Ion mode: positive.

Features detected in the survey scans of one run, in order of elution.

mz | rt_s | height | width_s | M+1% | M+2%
117.934 | 4 | 2.2e1 | 7 | - | -
139.959 | 5 | 1.6e1 | 6 | - | -
117.930 | 6 | 2.1e1 | 5 | - | -
158.002 | 7 | 2.0e1 | 9 | - | -
186.954 | 8 | 3.4e1 | 5 | - | -
145.930 | 8 | 2.9e1 | 5 | - | -
117.937 | 14 | 2.3e1 | 8 | - | -
158.960 | 15 | 7.4e1 | 26 | - | -
117.932 | 16 | 1.9e1 | 9 | - | -
158.001 | 16 | 1.9e1 | 13 | - | -
113.962 | 18 | 5.1e1 | 20 | - | -
142.956 | 19 | 1.3e1 | 5 | - | -
118.941 | 21 | 1.4e1 | 7 | - | -
145.930 | 22 | 3.0e1 | 2 | - | -
142.960 | 23 | 1.3e1 | 9 | - | -
143.955 | 25 | 2.5e1 | 7 | - | -
128.950 | 26 | 3.5e1 | 23 | - | -
117.935 | 26 | 1.9e1 | 6 | - | -
118.942 | 28 | 1.6e1 | 6 | - | -
130.967 | 29 | 3.7e1 | 7 | - | -
186.953 | 30 | 2.0e1 | 4 | - | -
135.945 | 30 | 1.7e1 | 10 | - | -
139.965 | 32 | 1.5e1 | 11 | - | -
113.963 | 32 | 4.9e1 | 11 | - | -
118.944 | 32 | 1.4e1 | 6 | - | -
128.946 | 35 | 3.0e1 | 6 | - | -
241.886 | 36 | 1.5e1 | 5 | - | -
158.004 | 37 | 1.5e1 | 6 | - | -
146.163 | 41 | 4.7e1 | 4 | - | -
113.011 | 42 | 2.0e1 | 4 | - | -
243.012 | 42 | 5.8e1 | 3 | - | -
755.834 | 42 | 5.2e1 | 3 | - | -
584.874 | 42 | 5.0e1 | 3 | - | -
100.024 | 42 | 4.9e1 | 5 | - | -
117.945 | 42 | 3.7e1 | 4 | - | -
752.828 | 42 | 3.5e1 | 3 | - | -
105.001 | 42 | 3.0e1 | 4 | - | -
153.031 | 42 | 2.4e1 | 4 | - | -
204.962 | 42 | 1.4e1 | 3 | - | -
1015.728 | 42 | 1.3e1 | 4 | - | -
296.939 | 43 | 7.4e1 | 4 | - | -
269.948 | 43 | 7.3e1 | 3 | - | -
215.912 | 43 | 7.0e1 | 4 | - | -
411.912 | 43 | 6.8e1 | 3 | - | -
528.869 | 43 | 6.6e1 | 4 | - | -
525.890 | 43 | 6.6e1 | 3 | - | -
496.895 | 43 | 5.5e1 | 3 | - | -
110.262 | 43 | 5.4e1 | 3 | - | -
443.864 | 43 | 4.9e1 | 3 | - | -
704.764 | 43 | 4.2e1 | 3 | - | -
483.840 | 43 | 4.1e1 | 3 | - | -
868.820 | 43 | 4.0e1 | 3 | - | -
726.851 | 43 | 4.0e1 | 3 | - | -
899.773 | 43 | 3.9e1 | 3 | - | -
132.996 | 43 | 3.8e1 | 4 | - | -
869.796 | 43 | 3.7e1 | 4 | - | -
244.012 | 43 | 3.3e1 | 3 | - | -
872.784 | 43 | 3.2e1 | 4 | - | -
783.787 | 43 | 3.0e1 | 2 | - | -
683.818 | 43 | 3.0e1 | 3 | - | -
110.307 | 43 | 2.4e1 | 3 | - | -
885.789 | 43 | 2.0e1 | 2 | - | -
902.758 | 43 | 1.5e1 | 3 | - | -
930.732 | 43 | 1.5e1 | 3 | - | -
131.033 | 43 | 1.4e1 | 3 | - | -
613.862 | 43 | 7.2e1 | 3 | - | -
558.834 | 43 | 5.5e1 | 3 | - | -
610.876 | 43 | 5.4e1 | 4 | - | -
645.833 | 43 | 5.4e1 | 2 | - | -
481.842 | 43 | 5.1e1 | 3 | - | -
498.894 | 43 | 5.1e1 | 4 | - | -
754.850 | 43 | 5.1e1 | 4 | - | -
757.817 | 43 | 4.3e1 | 3 | - | -
582.882 | 43 | 4.1e1 | 4 | - | -
870.794 | 43 | 3.9e1 | 3 | - | -
482.843 | 43 | 3.5e1 | 4 | - | -
123.038 | 43 | 3.4e1 | 4 | - | -
272.936 | 43 | 3.3e1 | 3 | - | -
265.929 | 43 | 2.7e1 | 3 | - | -
186.952 | 43 | 2.7e1 | 3 | - | -
475.774 | 43 | 2.6e1 | 3 | - | -
151.949 | 43 | 1.9e1 | 3 | - | -
141.959 | 44 | 5.4e1 | 3 | - | -
297.942 | 44 | 3.6e1 | 3 | - | -
453.884 | 44 | 3.4e1 | 4 | - | -
901.772 | 44 | 2.6e1 | 4 | - | -
156.012 | 44 | 2.1e1 | 3 | - | -
152.036 | 44 | 2.6e1 | 3 | - | -
1049.428 | 48 | 4.8e1 | 2 | - | -
770.578 | 48 | 5.4e1 | 4 | - | -
332.813 | 50 | 7.3e1 | 3 | - | -
120.064 | 51 | 4.9e1 | 3 | - | -
176.889 | 51 | 3.7e1 | 4 | - | -
203.048 | 53 | 6.6e1 | 4 | - | -
277.027 | 53 | 3.0e1 | 2 | - | -
134.045 | 55 | 7.3e1 | 4 | - | -
448.154 | 55 | 4.9e1 | 4 | - | -
1227.347 | 55 | 3.9e1 | 3 | - | -
115.036 | 55 | 2.6e1 | 4 | - | -
112.050 | 56 | 6.7e1 | 3 | - | -
696.205 | 56 | 5.0e1 | 3 | - | -
109.028 | 56 | 4.7e1 | 2 | - | -
204.090 | 56 | 3.8e1 | 3 | - | -
351.065 | 56 | 3.5e1 | 5 | - | -
380.823 | 56 | 2.4e1 | 4 | - | -
106.047 | 56 | 1.7e1 | 7 | - | -
631.135 | 56 | 4.5e1 | 3 | - | -
381.540 | 57 | 4.5e1 | 3 | - | -
836.105 | 57 | 3.5e1 | 4 | - | -
744.071 | 57 | 3.4e1 | 3 | - | -
133.058 | 57 | 2.6e1 | 5 | - | -
728.124 | 57 | 3.6e1 | 3 | - | -
275.992 | 57 | 3.1e1 | 4 | - | -
265.014 | 58 | 6.5e1 | 4 | - | -
264.019 | 58 | 6.2e1 | 8 | - | -
897.065 | 58 | 3.1e1 | 3 | - | -
805.161 | 58 | 2.9e1 | 4 | - | -
499.103 | 58 | 2.4e1 | 5 | - | -
1102.086 | 58 | 1.3e1 | 4 | - | -
241.149 | 59 | 3.7e1 | 3 | - | -
995.019 | 59 | 2.4e1 | 3 | - | -
244.990 | 59 | 4.9e1 | 4 | - | -
565.056 | 59 | 3.3e1 | 4 | - | -
210.940 | 59 | 3.2e1 | 5 | - | -
625.051 | 59 | 2.3e1 | 5 | - | -
133.061 | 59 | 2.2e1 | 6 | - | -
169.008 | 60 | 3.5e1 | 4 | - | -
280.944 | 60 | 7.0e1 | 4 | - | -
212.843 | 60 | 2.2e1 | 5 | - | -
861.096 | 60 | 1.7e1 | 6 | - | -
897.047 | 61 | 3.0e1 | 3 | - | -
105.107 | 61 | 1.7e1 | 6 | - | -
591.001 | 61 | 1.3e1 | 3 | - | -
384.075 | 61 | 4.6e1 | 4 | - | -
723.186 | 61 | 2.9e1 | 4 | - | -
366.095 | 61 | 2.9e1 | 3 | - | -
495.017 | 61 | 2.7e1 | 3 | - | -
385.073 | 62 | 1.9e1 | 4 | - | -
843.132 | 62 | 1.4e1 | 3 | - | -
463.052 | 63 | 2.8e1 | 9 | - | -
261.034 | 63 | 2.9e1 | 5 | - | -
476.142 | 63 | 2.8e1 | 6 | - | -
219.019 | 63 | 2.2e1 | 2 | - | -
396.029 | 64 | 3.7e1 | 6 | - | -
275.987 | 64 | 3.0e1 | 5 | - | -
184.068 | 64 | 1.5e1 | 12 | - | -
433.003 | 64 | 1.4e1 | 5 | - | -
335.055 | 64 | 2.5e1 | 6 | - | -
230.989 | 64 | 2.4e1 | 5 | - | -
145.047 | 64 | 1.7e1 | 4 | - | -
307.078 | 64 | 1.4e1 | 5 | - | -
264.020 | 65 | 2.7e1 | 8 | - | -
397.027 | 65 | 2.0e1 | 6 | - | -
366.104 | 65 | 1.9e1 | 4 | - | -
531.047 | 65 | 1.3e1 | 5 | - | -
105.112 | 66 | 1.5e1 | 5 | - | -
363.004 | 66 | 1.5e1 | 5 | - | -
210.932 | 67 | 1.6e1 | 5 | - | -
115.041 | 68 | 1.3e1 | 8 | - | -
277.965 | 68 | 5.5e1 | 4 | - | -
113.967 | 68 | 1.4e1 | 4 | - | -
277.969 | 69 | 4.4e1 | 5 | - | -
499.097 | 69 | 1.4e1 | 4 | - | -
365.100 | 72 | 4.1e1 | 7 | - | -
165.053 | 72 | 1.9e1 | 4 | - | -
123.039 | 73 | 1.4e1 | 3 | - | -
362.990 | 73 | 4.1e1 | 5 | - | -
116.067 | 73 | 1.6e1 | 6 | - | -
111.030 | 73 | 1.3e1 | 8 | - | -
545.125 | 73 | 1.3e1 | 3 | - | -
365.095 | 74 | 3.8e1 | 6 | - | -
265.015 | 74 | 1.7e1 | 5 | - | -
148.059 | 75 | 4.6e1 | 9 | - | -
158.959 | 75 | 1.5e1 | 2 | - | -
101.020 | 75 | 1.3e1 | 4 | - | -
141.956 | 76 | 3.2e1 | 6 | - | -
123.044 | 76 | 2.8e1 | 5 | - | -
130.966 | 77 | 1.5e1 | 8 | - | -
127.041 | 77 | 1.8e1 | 8 | - | -
165.051 | 78 | 2.3e1 | 6 | - | -
396.018 | 78 | 2.3e1 | 7 | - | -
101.025 | 78 | 1.5e1 | 3 | - | -
514.119 | 79 | 5.6e1 | 2 | - | -
115.034 | 79 | 2.0e1 | 11 | - | -
136.062 | 80 | 7.4e1 | 4 | - | -
130.084 | 80 | 5.7e1 | 2 | - | -
695.116 | 80 | 4.7e1 | 2 | - | -
459.198 | 80 | 2.9e1 | 3 | - | -
115.039 | 80 | 2.3e1 | 7 | - | -
189.039 | 80 | 2.0e1 | 11 | - | -
134.045 | 80 | 1.3e1 | 4 | - | -
124.043 | 81 | 3.5e1 | 5 | - | -
141.960 | 82 | 2.9e1 | 4 | - | -
275.991 | 82 | 1.6e1 | 4 | - | -
247.032 | 83 | 1.4e1 | 6 | - | -
130.962 | 84 | 2.0e1 | 6 | - | -
128.949 | 84 | 1.4e1 | 21 | - | -
134.039 | 85 | 2.1e1 | 4 | - | -
147.071 | 86 | 1.4e1 | 5 | - | -
158.960 | 86 | 2.2e1 | 4 | - | -
